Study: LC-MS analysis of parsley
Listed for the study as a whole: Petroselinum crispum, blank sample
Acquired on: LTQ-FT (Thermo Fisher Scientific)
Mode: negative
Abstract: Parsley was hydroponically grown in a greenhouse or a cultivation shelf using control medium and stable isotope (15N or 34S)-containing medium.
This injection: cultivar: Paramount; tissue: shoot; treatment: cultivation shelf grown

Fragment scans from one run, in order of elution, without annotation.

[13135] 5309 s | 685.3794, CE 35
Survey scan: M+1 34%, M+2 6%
intense, above 40% of base peak	641.3873
moderate, 10-40%	249.1572; 250.1831; 640.7199; 642.9958; 669.3060; 671.2167
faint, below 10%	295.3284; 423.2569; 583.2313; 587.4304; 597.3950; 611.6522; 639.5633

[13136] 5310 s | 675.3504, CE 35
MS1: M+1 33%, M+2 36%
intense, above 40% of base peak	397.2828; 595.4528; 631.4604; 657.0120
moderate, 10-40%	325.1505; 439.4517; 444.8594; 475.5126; 539.8577; 612.9758; 628.3806; 638.9286; 646.0110; 655.0083

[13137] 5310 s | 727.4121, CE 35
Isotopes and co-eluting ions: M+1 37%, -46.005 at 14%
intense, above 40% of base peak	681.2750
moderate, 10-40%	545.3489; 663.2672; 709.1147
faint, below 10%	205.1322; 397.2944; 423.4951; 447.3146; 519.5070; 551.4801; 580.7112; 669.0790; 672.8989; 712.5480

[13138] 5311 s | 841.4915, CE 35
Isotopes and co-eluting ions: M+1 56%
intense, above 40% of base peak	279.3120; 633.5322; 665.2830; 818.7298; 823.2073; 839.9023
moderate, 10-40%	270.1438; 439.3058; 683.4546; 694.0860; 759.7027; 793.5276; 794.5128; 805.8443

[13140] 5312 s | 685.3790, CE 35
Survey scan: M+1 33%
intense, above 40% of base peak	641.2562
moderate, 10-40%	249.1820; 640.1628; 668.9618
faint, below 10%	251.1513; 311.0186; 390.2603; 406.9998; 471.4459; 485.3693; 563.4882; 627.2624; 651.4702; 670.2560

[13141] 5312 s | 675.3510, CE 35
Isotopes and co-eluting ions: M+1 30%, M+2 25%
intense, above 40% of base peak	639.2495; 657.1393
moderate, 10-40%	249.1953; 250.2795; 265.1264; 474.9757; 505.7961; 531.2935; 553.4275; 587.2207; 629.0340; 631.4090; 636.7480; 641.3962

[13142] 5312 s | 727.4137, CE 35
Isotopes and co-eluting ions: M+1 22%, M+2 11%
intense, above 40% of base peak	681.2898
moderate, 10-40%	448.1522; 663.1432
faint, below 10%	415.4230; 421.5040; 431.7715; 447.4984; 537.1254; 572.9904; 606.0482; 682.4075; 683.3204; 709.0165; 709.7726

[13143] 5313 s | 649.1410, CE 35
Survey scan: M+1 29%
intense, above 40% of base peak	605.3140
moderate, 10-40%	474.3271; 602.4319; 631.3366
faint, below 10%	215.0343; 293.0915; 373.4586; 422.8138; 459.0292; 554.5305; 587.9521; 594.3282; 603.5259; 627.3469

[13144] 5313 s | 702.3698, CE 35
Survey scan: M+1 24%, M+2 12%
intense, above 40% of base peak	655.1611; 656.0710; 684.8463
moderate, 10-40%	325.7567; 339.2474; 387.8923; 445.3096; 447.4451; 448.6656; 555.7512; 618.6091; 623.6140; 653.8522; 666.4877

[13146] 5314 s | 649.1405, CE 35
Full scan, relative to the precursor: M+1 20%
intense, above 40% of base peak	605.1322
moderate, 10-40%	495.3571; 631.3063
faint, below 10%	353.1375; 427.1871; 510.7421; 533.4503; 561.7916; 584.4283; 595.5297; 603.2734; 613.0032; 619.7595; 630.1769

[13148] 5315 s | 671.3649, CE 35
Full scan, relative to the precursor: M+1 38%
intense, above 40% of base peak	277.3279; 349.2468
moderate, 10-40%	625.2921; 648.6934; 653.1243; 653.7315
faint, below 10%	234.9139; 309.1716; 467.4711; 562.8698; 585.1489; 599.0379; 609.5126; 635.2081

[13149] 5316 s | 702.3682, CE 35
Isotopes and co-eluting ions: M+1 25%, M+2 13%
intense, above 40% of base peak	666.1413; 683.5735; 684.2085; 685.0580
moderate, 10-40%	447.5031; 448.1996; 509.0601; 592.2224; 617.7115; 639.1750; 658.5667; 660.2184; 682.1236; 694.2957

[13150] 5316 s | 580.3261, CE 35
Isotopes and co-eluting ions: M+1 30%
intense, above 40% of base peak	562.4777
moderate, 10-40%	365.3285
faint, below 10%	347.3131; 495.0182; 536.2556; 561.6838

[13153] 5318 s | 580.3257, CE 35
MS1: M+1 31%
intense, above 40% of base peak	562.4243
moderate, 10-40%	365.4376
faint, below 10%	347.3514; 536.4389

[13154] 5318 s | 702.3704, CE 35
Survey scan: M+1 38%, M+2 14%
intense, above 40% of base peak	447.2463; 555.6818; 628.4998; 655.5369; 683.7800; 684.7949; 685.6553; 686.5298
moderate, 10-40%	380.9255; 395.1791; 524.3448; 607.3657; 659.5317; 670.4033

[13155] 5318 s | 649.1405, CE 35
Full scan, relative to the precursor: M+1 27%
intense, above 40% of base peak	605.2470
moderate, 10-40%	467.4422; 532.4253; 631.4764
faint, below 10%	335.1998; 341.2962; 346.9905; 429.2437; 435.8414; 464.3030; 568.9678; 584.3762; 613.4971; 619.6473

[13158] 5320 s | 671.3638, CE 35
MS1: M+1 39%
intense, above 40% of base peak	277.2795; 653.4942
moderate, 10-40%	349.2960; 367.1061; 553.5067; 625.5039; 627.3493
faint, below 10%	214.0921; 235.1839; 500.4597; 501.5929; 603.2929; 611.4437; 633.7043

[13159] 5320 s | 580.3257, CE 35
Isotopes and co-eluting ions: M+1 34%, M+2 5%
intense, above 40% of base peak	562.4125
moderate, 10-40%	365.2792
faint, below 10%	283.2151; 347.2909

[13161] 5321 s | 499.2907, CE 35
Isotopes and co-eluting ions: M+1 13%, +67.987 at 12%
intense, above 40% of base peak	463.3832; 480.8636
moderate, 10-40%	152.9763; 171.0612; 341.3082; 393.4004; 401.4856; 431.9154; 435.4638; 439.5143; 452.8457; 454.2433; 479.1787; 482.3716

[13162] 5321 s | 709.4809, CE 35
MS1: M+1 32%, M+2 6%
intense, above 40% of base peak	279.2585; 280.2894
faint, below 10%	342.2009; 429.2870; 447.3653; 448.3268; 477.5544; 496.6052; 551.5898; 566.5884; 579.9053; 636.3141; 663.9527; 692.1886

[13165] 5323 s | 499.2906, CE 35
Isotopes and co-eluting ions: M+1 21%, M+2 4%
intense, above 40% of base peak	212.0843; 246.9690; 312.3537; 339.2236; 453.4238; 455.2591; 463.4555; 470.9038; 481.3292; 482.1601
moderate, 10-40%	317.0426; 409.4946; 442.0184; 468.9684

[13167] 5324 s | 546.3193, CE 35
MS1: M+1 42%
intense, above 40% of base peak	349.4255
faint, below 10%	510.0750

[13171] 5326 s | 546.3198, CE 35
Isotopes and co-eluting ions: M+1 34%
intense, above 40% of base peak	349.4056

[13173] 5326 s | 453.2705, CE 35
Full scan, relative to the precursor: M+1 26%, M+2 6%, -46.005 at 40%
intense, above 40% of base peak	407.3539
faint, below 10%	256.2819; 435.3004

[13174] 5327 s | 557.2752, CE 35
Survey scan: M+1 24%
intense, above 40% of base peak	249.2572
moderate, 10-40%	163.1169; 513.1900
faint, below 10%	247.1420; 263.3014; 315.1159; 373.3536; 384.1257; 470.7873; 483.2009; 488.3426; 511.0445; 528.6397; 539.5047

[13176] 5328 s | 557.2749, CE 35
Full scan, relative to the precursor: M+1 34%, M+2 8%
intense, above 40% of base peak	249.2709
moderate, 10-40%	162.9828; 513.1703
faint, below 10%	271.2277; 291.1609; 299.2410; 311.3788; 315.6724; 348.8260; 375.2535; 395.3614; 471.0651; 520.9380; 538.6102

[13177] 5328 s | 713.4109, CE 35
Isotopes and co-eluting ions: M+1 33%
intense, above 40% of base peak	485.1767; 667.2498
moderate, 10-40%	249.2215; 459.4716; 559.1523; 581.2748; 655.3377; 695.3294
faint, below 10%	466.0119; 478.1980; 505.5424; 629.0284; 651.5964; 697.6407

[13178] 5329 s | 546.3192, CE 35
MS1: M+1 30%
intense, above 40% of base peak	349.3666

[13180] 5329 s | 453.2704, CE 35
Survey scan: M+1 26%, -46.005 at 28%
intense, above 40% of base peak	407.4159
faint, below 10%	409.1772; 435.0421

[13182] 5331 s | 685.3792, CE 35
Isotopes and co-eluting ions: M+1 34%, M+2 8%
intense, above 40% of base peak	639.1553
moderate, 10-40%	249.2068
faint, below 10%	234.7941; 389.2991; 407.3728; 423.4942; 424.1823; 485.1721; 621.4641; 623.4352; 639.8365; 641.5241; 656.7441; 667.1922

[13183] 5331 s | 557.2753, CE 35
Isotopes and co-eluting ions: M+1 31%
intense, above 40% of base peak	249.2724
moderate, 10-40%	162.9995; 513.2518
faint, below 10%	202.0983; 243.0810; 273.3204; 349.2352; 379.1816; 398.0626; 439.3029; 511.2592; 523.5409; 539.3132; 539.9486

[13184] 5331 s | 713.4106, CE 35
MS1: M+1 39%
intense, above 40% of base peak	485.1938; 667.2783
moderate, 10-40%	249.2177
faint, below 10%	293.1092; 306.3271; 431.4214; 456.9561; 459.5380; 493.0906; 500.1130; 531.6683; 569.3561; 677.2766; 695.2484

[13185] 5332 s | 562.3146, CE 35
intense, above 40% of base peak	347.3510; 365.3317
moderate, 10-40%	269.0333
faint, below 10%	431.2468; 526.4999

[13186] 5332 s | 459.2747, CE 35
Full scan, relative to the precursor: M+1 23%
intense, above 40% of base peak	144.9640
faint, below 10%	162.9854; 222.9229; 252.8553; 271.0444; 313.3521; 374.9997; 395.3283; 412.5016; 413.2035; 415.2586; 441.0828; 443.7083; 449.6646

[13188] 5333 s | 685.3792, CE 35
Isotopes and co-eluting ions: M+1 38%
intense, above 40% of base peak	639.2430
moderate, 10-40%	249.2423
faint, below 10%	235.0142; 261.1865; 389.4173; 407.1573; 423.3701; 424.2953; 485.0416; 600.9627; 630.4642; 638.6168; 666.6602; 668.2920

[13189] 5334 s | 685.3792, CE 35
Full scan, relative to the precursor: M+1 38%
intense, above 40% of base peak	640.3675
moderate, 10-40%	249.2217; 638.9036; 639.7413
faint, below 10%	390.2120; 407.3537; 423.4564; 435.3438; 467.6899; 486.1005; 582.3675; 642.3151; 654.1523; 668.7902

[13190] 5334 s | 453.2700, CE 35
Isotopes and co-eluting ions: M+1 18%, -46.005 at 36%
intense, above 40% of base peak	407.3914
faint, below 10%	435.0157

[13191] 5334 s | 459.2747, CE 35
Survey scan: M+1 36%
intense, above 40% of base peak	144.9463
moderate, 10-40%	441.1757
faint, below 10%	163.0477; 205.0169; 295.3283; 353.3520; 386.4593; 388.3531; 397.4578; 413.2931; 415.2874; 429.4238; 443.5053

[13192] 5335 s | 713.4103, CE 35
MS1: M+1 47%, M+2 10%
intense, above 40% of base peak	667.6996; 668.3680
moderate, 10-40%	467.8163; 485.0604; 485.9286; 510.3823; 534.1614; 633.6025; 656.2996; 669.2923; 678.5545; 696.3106; 698.8589
faint, below 10%	284.1720

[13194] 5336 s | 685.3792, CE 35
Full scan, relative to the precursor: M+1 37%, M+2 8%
intense, above 40% of base peak	639.2436
moderate, 10-40%	249.1794; 423.3364; 424.3401
faint, below 10%	389.2872; 406.2609; 425.5165; 467.3714; 485.3065; 621.2569; 624.1964; 638.6407; 641.4091; 667.5397

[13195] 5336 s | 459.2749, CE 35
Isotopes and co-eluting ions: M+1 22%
intense, above 40% of base peak	144.9464
moderate, 10-40%	313.3438; 441.4578
faint, below 10%	163.1056; 204.9763; 271.0240; 295.3250; 343.3478; 396.3326; 413.4296; 415.3886; 423.4067; 440.4774

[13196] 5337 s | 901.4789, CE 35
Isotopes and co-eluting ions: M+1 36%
intense, above 40% of base peak	336.9890; 576.4214; 798.7098; 854.7774; 855.5989; 882.6830; 883.3411; 886.2006
moderate, 10-40%	461.2307; 571.0117; 744.3138; 751.0206; 816.2418; 859.0336

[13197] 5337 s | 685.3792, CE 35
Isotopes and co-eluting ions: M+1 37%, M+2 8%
intense, above 40% of base peak	640.1262
moderate, 10-40%	424.7677; 639.4833; 640.7996; 668.1110; 668.9848
faint, below 10%	247.2816; 405.4617; 407.2809; 423.2205; 506.2158; 539.3474; 540.2476; 672.6719

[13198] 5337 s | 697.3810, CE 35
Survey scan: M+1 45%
intense, above 40% of base peak	651.2193
faint, below 10%	249.0483; 401.2889; 410.1938; 419.1380; 443.8578; 447.4677; 448.2042; 491.4828; 652.7748

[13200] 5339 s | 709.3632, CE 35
intense, above 40% of base peak	279.3239; 663.1711
moderate, 10-40%	447.4254; 509.1063; 579.0893
faint, below 10%	424.1364; 425.0605; 429.3102; 476.4460; 491.0954; 561.0033; 594.5162; 664.9482; 691.6036

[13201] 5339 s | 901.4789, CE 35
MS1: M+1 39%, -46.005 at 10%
intense, above 40% of base peak	855.3474
moderate, 10-40%	458.0332; 552.5708; 570.4113; 636.0390; 751.8462; 802.8843; 803.8434; 819.0292; 857.9949; 883.0716; 883.9774; 901.4799
faint, below 10%	585.2322

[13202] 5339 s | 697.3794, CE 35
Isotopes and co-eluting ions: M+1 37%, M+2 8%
intense, above 40% of base peak	651.1987
faint, below 10%	249.2787; 275.2789; 343.4122; 401.3204; 410.3917; 419.1501; 462.4139; 481.1119; 611.1937; 651.8090; 661.4905; 665.0502; 679.1246

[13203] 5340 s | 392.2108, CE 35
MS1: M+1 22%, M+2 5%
intense, above 40% of base peak	276.1777; 277.1736
faint, below 10%	123.9382; 278.2580; 294.2890

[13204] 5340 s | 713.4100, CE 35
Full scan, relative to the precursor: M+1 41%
intense, above 40% of base peak	668.2310
moderate, 10-40%	250.2608; 296.8986; 418.1160; 459.4551; 477.8582; 485.9071; 655.1949; 671.4539; 695.0607; 700.0928
faint, below 10%	253.2998; 562.2848; 635.7995

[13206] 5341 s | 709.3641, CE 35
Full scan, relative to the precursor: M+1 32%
intense, above 40% of base peak	279.2975; 663.0815
moderate, 10-40%	447.3588; 509.1118; 579.1742
faint, below 10%	425.1517; 449.2279; 457.5084; 471.4481; 561.1740; 623.2471; 691.2104

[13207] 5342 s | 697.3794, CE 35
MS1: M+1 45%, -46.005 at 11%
intense, above 40% of base peak	651.2094
faint, below 10%	249.2159; 401.1645; 419.1599; 485.0045; 594.4339; 653.6154; 661.4102; 679.2652; 680.5560

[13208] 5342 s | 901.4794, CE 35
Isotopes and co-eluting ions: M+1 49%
intense, above 40% of base peak	537.2307; 855.3925; 865.5096; 883.6049
moderate, 10-40%	312.3320; 320.9770; 720.9905; 766.3835; 827.5067; 836.1017; 857.1285; 857.7348; 861.0394; 895.2354

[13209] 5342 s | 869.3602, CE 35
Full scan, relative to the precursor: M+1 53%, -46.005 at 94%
intense, above 40% of base peak	595.3478; 750.5230; 794.6074; 811.4371; 825.3174; 831.4958; 846.6049; 850.6287; 851.5612; 853.1569
moderate, 10-40%	301.1860; 631.0698; 833.5683; 837.0861

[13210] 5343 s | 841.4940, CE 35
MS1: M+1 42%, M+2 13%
intense, above 40% of base peak	535.5333; 591.6809; 781.7885
moderate, 10-40%	274.2803; 383.3092; 397.1133; 543.5608; 547.2056; 605.4372; 686.9644; 752.0052; 783.5847; 803.5488; 804.2763

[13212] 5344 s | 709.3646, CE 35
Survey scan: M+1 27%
intense, above 40% of base peak	279.2729; 663.0905
moderate, 10-40%	447.3398; 579.0453
faint, below 10%	425.1672; 449.7507; 475.7930; 509.0363; 515.2217; 560.8162; 604.9542; 622.4183; 665.5904; 691.4256

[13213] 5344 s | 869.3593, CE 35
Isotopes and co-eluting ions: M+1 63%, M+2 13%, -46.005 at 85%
intense, above 40% of base peak	822.6035; 850.5050
moderate, 10-40%	447.5193; 501.4891; 538.3995; 583.5226; 649.1693; 667.3316; 685.2233; 693.6288; 765.6597; 793.1198; 851.6492; 852.5840

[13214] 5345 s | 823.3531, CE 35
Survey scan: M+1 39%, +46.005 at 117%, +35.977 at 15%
intense, above 40% of base peak	269.0904; 691.4774
moderate, 10-40%	545.3502; 563.2450
faint, below 10%	268.0905; 311.1589; 397.3131; 431.1243; 443.2346; 567.2783; 585.4838; 643.6539; 673.5828; 805.0034

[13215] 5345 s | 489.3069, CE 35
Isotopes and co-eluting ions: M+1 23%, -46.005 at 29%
intense, above 40% of base peak	443.2749
moderate, 10-40%	279.2950
faint, below 10%	163.1265; 381.2490; 444.6639; 445.5359; 447.1091; 454.1885; 470.8241; 471.5026; 473.4486

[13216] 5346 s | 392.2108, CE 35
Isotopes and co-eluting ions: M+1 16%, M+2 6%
intense, above 40% of base peak	276.1668
moderate, 10-40%	277.1674
faint, below 10%	123.9329; 294.2592

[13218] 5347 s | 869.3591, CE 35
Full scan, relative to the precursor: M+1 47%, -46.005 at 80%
intense, above 40% of base peak	745.6198; 823.0234; 825.7259; 851.2333
moderate, 10-40%	277.3237; 438.3873; 539.2540; 578.4924; 690.1760; 773.6609; 778.7475; 805.2541; 834.5336; 837.0630

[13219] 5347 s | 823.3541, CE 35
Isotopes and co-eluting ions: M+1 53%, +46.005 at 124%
intense, above 40% of base peak	269.0358; 691.4380
moderate, 10-40%	545.2449; 563.2353; 585.4643
faint, below 10%	311.1765; 383.1037; 397.1587; 415.2313; 431.2380; 443.2167; 567.2678; 673.5703; 805.6166

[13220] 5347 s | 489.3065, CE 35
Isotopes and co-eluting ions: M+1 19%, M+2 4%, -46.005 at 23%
intense, above 40% of base peak	443.1034
faint, below 10%	426.3590; 445.3152; 453.3340; 454.1841

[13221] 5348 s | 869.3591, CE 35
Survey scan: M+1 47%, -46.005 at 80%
intense, above 40% of base peak	363.2267; 495.2981; 576.2916; 628.4829; 711.5734; 807.5914; 852.6137; 853.6405
moderate, 10-40%	281.1814; 324.2495; 590.7057; 597.7249; 823.3860; 851.3480

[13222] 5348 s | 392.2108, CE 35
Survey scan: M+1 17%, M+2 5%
intense, above 40% of base peak	276.1771
moderate, 10-40%	277.2029
faint, below 10%	123.9642

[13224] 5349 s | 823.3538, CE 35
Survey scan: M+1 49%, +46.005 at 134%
intense, above 40% of base peak	269.0599; 691.4370
moderate, 10-40%	545.2512; 563.3335
faint, below 10%	268.1389; 311.2282; 397.0578; 413.3843; 431.0032; 443.2518; 567.4144; 585.2126; 643.4906; 673.5900

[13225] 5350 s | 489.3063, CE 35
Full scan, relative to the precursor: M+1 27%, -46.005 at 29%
intense, above 40% of base peak	443.0720
moderate, 10-40%	279.2708
faint, below 10%	454.1498; 471.3351

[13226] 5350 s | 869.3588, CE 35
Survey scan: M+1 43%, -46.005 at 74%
intense, above 40% of base peak	852.5314
moderate, 10-40%	340.9913; 397.1466; 474.5803; 539.4077; 556.2023; 676.0109; 766.3078; 777.4191; 782.6859; 823.3773; 829.5486; 840.3210; 851.4390

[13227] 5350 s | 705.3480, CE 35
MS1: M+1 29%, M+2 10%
intense, above 40% of base peak	277.1880
moderate, 10-40%	383.2857; 669.2224; 686.9100
faint, below 10%	269.2251; 401.1417; 427.3060; 521.2313; 572.6857; 642.2522; 645.2380; 659.3803; 660.8621; 687.5665

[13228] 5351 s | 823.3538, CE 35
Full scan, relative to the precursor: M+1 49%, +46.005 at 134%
intense, above 40% of base peak	269.0284; 691.4114
moderate, 10-40%	270.0871; 545.1880; 563.2709; 692.3872
faint, below 10%	311.1083; 397.3474; 443.2403; 546.1525; 564.2484; 567.3163; 585.3619; 673.3557

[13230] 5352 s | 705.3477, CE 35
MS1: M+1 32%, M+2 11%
intense, above 40% of base peak	277.3121
moderate, 10-40%	383.2988; 587.3851; 687.3613
faint, below 10%	269.2207; 273.1883; 275.1606; 391.1751; 401.0651; 427.2441; 445.2192; 566.9196; 641.6286; 645.4232

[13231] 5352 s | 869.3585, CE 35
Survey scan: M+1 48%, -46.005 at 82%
intense, above 40% of base peak	427.3694; 463.2936; 477.7004; 591.3693; 681.3845; 723.6380; 789.5049; 810.3729; 815.4984; 825.9252; 850.1525; 851.5565; 852.5910; 853.2830

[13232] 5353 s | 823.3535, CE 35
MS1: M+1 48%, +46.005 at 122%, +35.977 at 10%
intense, above 40% of base peak	269.0238
moderate, 10-40%	270.0400; 545.1942; 563.2391; 691.3862; 692.4501
faint, below 10%	311.0917; 397.1707; 443.1700; 546.3647; 564.3022; 567.2953; 585.4385; 673.3651

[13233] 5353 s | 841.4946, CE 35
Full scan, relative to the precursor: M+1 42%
intense, above 40% of base peak	397.2673; 717.6010; 757.2344; 823.2953
moderate, 10-40%	497.3435; 533.1625; 543.4326; 556.4456; 595.9888; 650.4837; 696.0964; 754.0019; 780.0919; 797.6442

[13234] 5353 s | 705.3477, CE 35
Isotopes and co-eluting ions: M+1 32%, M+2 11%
intense, above 40% of base peak	277.3029
moderate, 10-40%	278.3430; 383.2054; 384.2963; 687.5055; 688.3432
faint, below 10%	311.3586; 401.1011; 587.6914; 600.5238; 633.0392; 645.5684; 646.4142; 677.6288

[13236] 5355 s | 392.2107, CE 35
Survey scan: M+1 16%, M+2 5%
intense, above 40% of base peak	276.1453
faint, below 10%	123.9939; 277.1536

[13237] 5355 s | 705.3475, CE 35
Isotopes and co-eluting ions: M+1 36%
intense, above 40% of base peak	277.3489
moderate, 10-40%	383.2054; 401.2059; 427.4013; 687.3892
faint, below 10%	269.0945; 391.3511; 449.1829; 533.2571; 645.5551; 659.2255; 669.3732; 683.5866; 686.3567

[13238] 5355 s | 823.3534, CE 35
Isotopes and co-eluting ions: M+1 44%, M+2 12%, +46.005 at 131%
intense, above 40% of base peak	269.0192
moderate, 10-40%	270.1187; 545.2343; 563.2461; 691.4071; 692.4253
faint, below 10%	311.0421; 397.3052; 443.1595; 546.2523; 564.2835; 567.3561; 585.4026; 673.4668

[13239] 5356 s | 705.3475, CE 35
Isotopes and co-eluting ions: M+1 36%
intense, above 40% of base peak	277.2772
moderate, 10-40%	383.2639; 687.4143
faint, below 10%	269.0525; 365.0318; 384.2227; 401.3345; 427.3607; 445.4405; 588.4926; 645.4666; 646.5375; 662.7161; 688.4805

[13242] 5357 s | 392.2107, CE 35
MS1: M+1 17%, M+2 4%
intense, above 40% of base peak	276.1607

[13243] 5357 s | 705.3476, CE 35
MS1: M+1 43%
intense, above 40% of base peak	277.2437
moderate, 10-40%	269.1924; 383.1967; 445.2123; 687.3265
faint, below 10%	587.6092; 645.2529; 646.4216; 660.0417; 661.4002; 669.4222; 673.3099; 682.9101; 688.3773

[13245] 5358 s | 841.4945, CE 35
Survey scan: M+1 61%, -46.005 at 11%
intense, above 40% of base peak	795.1669; 805.1874; 805.8132; 822.4732
moderate, 10-40%	454.1460; 472.7653; 482.5641; 491.7420; 547.0515; 593.9266; 705.4291; 728.9165; 773.5879; 774.7370

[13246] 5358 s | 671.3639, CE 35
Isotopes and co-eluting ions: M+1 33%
intense, above 40% of base peak	277.2645; 513.1326
moderate, 10-40%	391.0562; 435.8134; 486.9269; 583.5817; 590.2551; 611.7928; 621.5224; 624.6302; 627.3989; 634.8217; 639.3993; 648.8576

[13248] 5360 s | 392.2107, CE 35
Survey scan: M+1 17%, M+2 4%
intense, above 40% of base peak	276.1506
faint, below 10%	124.0227

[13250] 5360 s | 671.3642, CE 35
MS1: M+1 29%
intense, above 40% of base peak	277.2368; 513.2661; 607.2203; 653.4355
moderate, 10-40%	279.2946; 543.2160; 597.5490; 625.1013
faint, below 10%	544.4658; 558.2804; 581.7013; 625.8386; 627.0280; 648.9428

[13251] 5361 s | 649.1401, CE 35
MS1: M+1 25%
intense, above 40% of base peak	605.3212
moderate, 10-40%	612.4108
faint, below 10%	318.2062; 337.1858; 353.1093; 405.4039; 464.5565; 468.6532; 486.1910; 496.4685; 565.3647; 595.3751; 613.3001; 631.6358

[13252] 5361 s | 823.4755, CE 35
intense, above 40% of base peak	269.0555; 563.2590; 691.4103
moderate, 10-40%	545.2369; 585.3013
faint, below 10%	270.1806; 311.0639; 397.2129; 443.2270; 567.3568; 673.4646; 692.7294; 777.4354; 805.6923

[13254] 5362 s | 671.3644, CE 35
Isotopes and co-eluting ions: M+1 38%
intense, above 40% of base peak	277.2972; 513.2049
moderate, 10-40%	606.8246; 607.5966; 624.8709; 652.9321
faint, below 10%	312.0919; 411.1528; 497.4550; 573.3526; 595.5557; 625.5665; 635.7213; 643.1798

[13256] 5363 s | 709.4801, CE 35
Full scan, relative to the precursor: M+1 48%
intense, above 40% of base peak	279.2790
moderate, 10-40%	280.3349; 447.3480
faint, below 10%	388.0969; 429.2789; 448.1433; 642.7586; 663.9753; 667.5134; 674.3348; 691.6870

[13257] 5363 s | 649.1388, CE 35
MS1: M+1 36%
intense, above 40% of base peak	605.2866
moderate, 10-40%	603.6852
faint, below 10%	214.9663; 291.3002; 353.1140; 376.3948; 469.1978; 479.2036; 491.4330; 557.2795; 589.7759; 594.6850; 610.3265; 629.0773

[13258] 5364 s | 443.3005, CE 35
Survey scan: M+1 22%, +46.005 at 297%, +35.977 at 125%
intense, above 40% of base peak	279.2908
moderate, 10-40%	293.0692; 425.4965
faint, below 10%	230.9416; 324.1740; 353.4191; 355.1712; 369.2898; 373.9781; 374.9392; 387.3804; 388.2209; 397.1216; 415.4919

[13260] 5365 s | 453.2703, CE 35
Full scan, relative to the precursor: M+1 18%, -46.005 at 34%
intense, above 40% of base peak	407.3444
faint, below 10%	435.1764
